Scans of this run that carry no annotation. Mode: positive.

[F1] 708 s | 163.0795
m/z,intensidade
105.0351,100
143.9604,54
147.1055,38
77.0401,29
139.9852,26
152.0163,23
140.0308,22
105.0190,21

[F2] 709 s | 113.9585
m/z,intensidade
90.9469,100
108.9589,15
100.9416,8
99.0053,6
111.8876,6

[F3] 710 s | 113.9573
m/z,intensidade
90.9482,100
108.9569,16
100.9422,12
74.9397,6

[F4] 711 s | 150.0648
m/z,intensidade
105.0333,100
150.0624,97
99.0022,15
77.0357,10
131.9286,10
130.9567,9
122.0167,7

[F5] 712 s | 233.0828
m/z,intensidade
105.0319,100
209.0691,92
170.9160,60
211.9444,52
201.9214,46
147.9864,42
176.8549,41
188.9243,35
173.1016,30
197.0110,30

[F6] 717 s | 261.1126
m/z,intensidade
261.1095,100
196.9238,15
251.9171,14
192.0075,11
256.9413,10
211.0137,9
105.0320,8
197.0156,8
254.8936,8
250.9032,7

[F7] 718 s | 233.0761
m/z,intensidade
233.0790,100
105.0338,14
227.9742,6
231.1306,4
210.9332,4
219.0703,3
119.0015,3
189.0470,3
218.0725,3
202.0560,3

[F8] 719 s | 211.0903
m/z,intensidade
149.0601,100
105.0338,45
150.0613,25
188.9238,14
211.0900,10
162.9090,7
106.0372,7
149.0235,7
170.9142,6
173.0142,5

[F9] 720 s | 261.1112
m/z,intensidade
261.1096,100
209.9824,11
239.9415,7
247.9166,6
113.0649,6
105.0460,6
198.9911,5
207.1432,5
183.1338,5
256.9027,5

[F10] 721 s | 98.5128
m/z,intensidade
87.0044,100
96.0099,97
90.9469,18
77.9986,16
95.0110,16
88.0030,13
85.9407,12
97.0120,7

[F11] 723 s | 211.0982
m/z,intensidade
149.0593,100
105.0335,28
150.0647,18
170.9161,10
188.9205,9
149.1944,4
175.9193,4

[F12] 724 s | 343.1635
m/z,intensidade
163.0752,100
105.0344,37
149.0596,19
164.0776,18
163.0542,8
300.8852,4
281.0208,4

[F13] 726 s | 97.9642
m/z,intensidade
87.0039,100
96.0113,43
80.9749,33

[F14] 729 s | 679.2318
m/z,intensidade
365.1344,100
337.1044,27
366.1464,14
338.1157,12
499.7517,8
105.0253,7
615.8469,7
626.6360,7
456.8906,7
367.3528,6

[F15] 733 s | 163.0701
m/z,intensidade
105.0338,100
106.0373,30
148.0577,26
157.0092,18
148.0400,17
139.9864,14
141.0322,13
117.9769,11
115.0529,10

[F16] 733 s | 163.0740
m/z,intensidade
163.0751,100
105.0334,51
123.0491,12
140.0078,12
117.9797,11
120.1038,8
91.0516,8
139.9801,7
145.1014,6
136.9320,6

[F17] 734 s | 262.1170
m/z,intensidade
223.0508,100
103.1433,85
99.0460,82
143.1080,65
195.0080,65
227.1511,65
150.9807,59
105.0312,47
238.0120,47
262.1148,47

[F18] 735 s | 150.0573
m/z,intensidade
150.0612,100
105.0332,81
122.0176,18
128.1407,14
84.9585,13
88.0122,10
89.0582,9
126.9694,8

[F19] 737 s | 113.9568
m/z,intensidade
90.9462,100
100.9434,33
108.9558,22
97.0074,7

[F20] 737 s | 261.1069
m/z,intensidade
261.1104,100
202.8921,7
157.1349,7
178.9664,7
153.9778,6
154.9354,5
237.9429,5
190.9622,5
168.9354,5
233.9108,4

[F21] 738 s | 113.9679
m/z,intensidade
90.9463,100
108.9572,74
100.9456,23
89.9410,21
99.9574,15
91.9441,14

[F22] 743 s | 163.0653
m/z,intensidade
105.0339,100
99.9712,16
117.9742,16
131.0309,14
118.9764,13
138.9811,13

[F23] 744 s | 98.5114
m/z,intensidade
87.0035,100
96.0093,46
87.0552,5

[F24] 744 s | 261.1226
m/z,intensidade
251.0565,100
208.9853,75
243.0204,59
210.9758,55
258.9142,52
215.0200,48
226.1503,45
98.0680,43
207.0864,39
219.0199,39

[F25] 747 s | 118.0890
m/z,intensidade
118.0852,100
111.8738,13
102.9575,9
106.0199,5

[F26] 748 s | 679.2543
m/z,intensidade
365.1395,100
337.1038,57
366.1426,15
365.0811,12
479.4260,9
149.0203,9
338.1256,8
432.2794,8
466.3447,7
583.6978,7

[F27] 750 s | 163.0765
m/z,intensidade
163.0756,100
105.0327,39
106.0370,13
117.9807,8
95.0507,7
77.0370,6
145.0785,5

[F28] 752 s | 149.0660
m/z,intensidade
105.0328,100
77.0401,19
140.9513,7

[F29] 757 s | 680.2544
m/z,intensidade
365.1366,100
366.1430,60
337.1066,51
367.1444,10
561.4445,9
391.0950,8
338.1045,8
339.1052,7
337.1924,7
461.7686,7

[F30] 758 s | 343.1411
m/z,intensidade
163.0762,100
105.0339,29
164.0782,14
180.0074,6
238.9965,4
252.0732,4

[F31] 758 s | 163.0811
m/z,intensidade
105.0332,100
104.9622,17
95.0493,11
99.0466,10
106.0374,10
100.9821,8
117.9798,7

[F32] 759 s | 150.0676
m/z,intensidade
105.0315,100
95.0484,9
106.0320,7
139.0052,7
77.0362,6
107.9499,6
108.9603,6
132.0073,6
88.0141,4

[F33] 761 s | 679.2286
m/z,intensidade
365.1343,100
337.1090,38
366.1399,21
338.1103,14
105.0343,12
365.0215,9
198.1633,8
337.0445,8
271.2748,6
637.9236,6

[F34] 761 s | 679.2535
m/z,intensidade
365.1363,100
337.1028,35
366.1341,14
366.9492,5
338.1160,5
526.5208,4
105.0314,4

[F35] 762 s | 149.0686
m/z,intensidade
105.0340,100
86.0171,6
139.9828,6
121.9686,5
85.9719,4

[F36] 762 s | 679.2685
m/z,intensidade
365.1362,100
337.1041,53
366.1410,27
338.1089,24
536.5994,9
640.8961,7
375.7357,7
499.9529,7
404.2039,7
288.8281,6

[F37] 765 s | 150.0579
m/z,intensidade
105.0320,100
139.0269,8
132.0145,8
77.0381,7
142.9453,6
132.0031,6

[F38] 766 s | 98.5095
m/z,intensidade
96.0080,100
87.0028,36
87.1010,21

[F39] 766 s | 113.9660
m/z,intensidade
113.9628,100
90.9470,79
100.9428,28
108.9604,17
91.9487,10
95.0463,7
74.9696,4

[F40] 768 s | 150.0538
m/z,intensidade
105.0327,100
77.0399,9
122.0215,9
102.9436,8
97.9923,8
99.0022,8
121.0272,8
106.0325,7
132.0045,6
108.9608,5

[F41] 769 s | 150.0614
m/z,intensidade
105.0330,100
150.0628,72
95.0445,11
77.0370,10
126.9710,9
126.9972,8
88.0142,7
80.9906,7
118.0665,6
106.0367,6

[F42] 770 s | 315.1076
m/z,intensidade
149.0591,100
105.0327,13
150.0635,10

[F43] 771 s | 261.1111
m/z,intensidade
261.1086,100
256.9392,12
196.9250,7
236.9426,7
171.0350,7
143.0971,6
178.9484,5
190.9663,5
233.1465,5
110.9970,4

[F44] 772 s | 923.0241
m/z,intensidade
789.9871,100
247.9321,41
677.9787,40
565.9620,30
321.9273,24
319.9310,19
453.9477,19
245.9364,18
433.9378,16
790.9938,15

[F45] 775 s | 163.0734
m/z,intensidade
163.0744,100
105.0315,15
117.0539,8
106.0386,6
114.9616,6

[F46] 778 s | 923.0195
m/z,intensidade
923.0161,100
677.9745,42
789.9866,23
247.9326,13
565.9634,12
431.9424,9
453.9528,9
791.0007,9
321.9290,8
341.9395,8

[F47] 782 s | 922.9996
m/z,intensidade
923.0118,100
789.9900,54
677.9774,41
247.9305,13
453.9500,12
321.9328,10
545.9567,10
339.9402,7
678.9742,7
657.9704,7

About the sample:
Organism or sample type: Homo sapiens
MS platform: maXis
Material: feces
Project: Danone fermentation study
MassIVE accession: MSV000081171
